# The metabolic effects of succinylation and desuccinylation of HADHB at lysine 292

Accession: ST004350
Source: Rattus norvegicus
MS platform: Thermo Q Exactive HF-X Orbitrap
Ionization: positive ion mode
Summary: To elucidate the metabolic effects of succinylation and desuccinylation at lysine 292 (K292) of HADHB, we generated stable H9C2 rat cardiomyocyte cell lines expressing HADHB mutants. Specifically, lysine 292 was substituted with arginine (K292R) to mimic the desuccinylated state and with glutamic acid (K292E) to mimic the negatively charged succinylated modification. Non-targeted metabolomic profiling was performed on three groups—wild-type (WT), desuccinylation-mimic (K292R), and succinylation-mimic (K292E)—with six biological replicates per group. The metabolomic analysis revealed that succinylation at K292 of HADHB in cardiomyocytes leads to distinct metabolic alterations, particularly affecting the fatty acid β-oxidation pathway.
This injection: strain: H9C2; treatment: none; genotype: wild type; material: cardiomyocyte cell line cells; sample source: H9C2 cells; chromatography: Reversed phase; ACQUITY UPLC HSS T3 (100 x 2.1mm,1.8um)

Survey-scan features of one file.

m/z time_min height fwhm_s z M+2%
199.039 9.11 1.4e6 6 - -
93.602 9.11 1.3e6 16 - -
122.025 9.11 1.2e6 16 - -
297.927 9.11 1.1e6 11 - -
215.011 9.12 8.2e6 37 - -
232.961 9.12 1.7e6 24 - -
316.904 9.12 1.0e6 13 - -
163.141 9.12 1.0e6 16 - -
322.464 9.12 8.3e5 6 - -
123.050 9.12 8.1e5 7 - -
206.147 9.12 7.9e5 10 - -
84.045 9.14 6.0e6 3 - -
197.017 9.14 2.0e6 7 - -
346.918 9.14 1.1e6 7 - -
408.918 9.14 1.0e6 21 - -
127.034 9.14 9.4e5 33 - -
132.536 9.14 9.0e5 21 - -
153.077 9.14 8.8e5 31 - -
125.035 9.14 8.4e5 6 - -
197.009 9.15 2.7e6 6 - -
137.037 9.15 1.2e6 9 - -
102.037 9.15 9.7e5 6 - -
118.092 9.16 9.6e5 10 - -
80.050 9.17 9.2e6 34 - -
155.994 9.17 7.8e6 30 - -
612.182 9.17 1.3e6 28 - -
440.358 9.17 9.2e5 34 - -
610.179 9.19 2.4e6 16 - -
140.523 9.20 1.0e6 21 - -
77.999 9.21 2.8e6 27 - -
112.967 9.21 1.3e6 38 - -
378.957 9.21 1.2e6 23 - -
364.982 9.21 8.4e5 4 - -
97.515 9.22 7.5e6 30 - -
111.523 9.22 5.1e6 39 - -
247.965 9.22 1.1e6 30 - -
281.022 9.22 9.9e5 19 - -
239.011 9.22 8.8e5 33 - -
309.283 9.22 8.5e5 6 - -
90.075 9.22 8.2e5 11 - -
167.998 9.24 4.5e6 44 - -
227.060 9.24 3.1e6 35 - -
185.050 9.24 1.9e6 13 - -
397.335 9.24 8.2e5 8 - -
166.023 9.25 1.2e6 12 - -
165.994 9.27 2.9e6 29 - -
89.068 9.29 8.0e5 7 - -
215.995 9.30 9.1e5 5 - -
102.030 9.30 8.7e5 24 - -
294.977 9.31 2.2e6 32 - -
110.011 9.31 1.9e6 17 - -
199.039 9.31 9.1e5 40 - -
90.526 9.32 9.0e6 5 - -
115.522 9.32 2.4e6 25 - -
269.210 9.32 8.0e5 5 - -
252.997 9.33 9.9e5 14 - -
150.020 9.33 8.9e5 7 - -
91.028 9.33 8.5e5 13 - -
143.040 9.35 2.1e6 40 - -
423.331 9.35 8.7e5 25 - -
112.051 9.35 8.0e5 9 - -
292.235 9.35 7.9e5 32 - -
84.081 9.40 1.0e7 34 - -
81.053 9.40 8.1e5 11 - -
97.534 9.42 7.8e5 15 - -
85.077 9.47 1.1e6 17 - -
101.071 9.47 9.0e5 17 - -
129.992 9.47 8.7e5 9 - -
84.045 9.48 6.0e6 40 - -
401.342 9.52 7.9e5 13 - -
95.061 9.57 9.3e5 15 - -
82.023 9.58 8.4e5 20 - -
239.106 9.62 1.3e6 10 - -
197.022 9.66 1.1e6 15 - -
80.050 9.77 8.5e6 20 - -
197.017 9.86 1.2e6 6 - -
503.105 9.90 7.9e5 18 - -
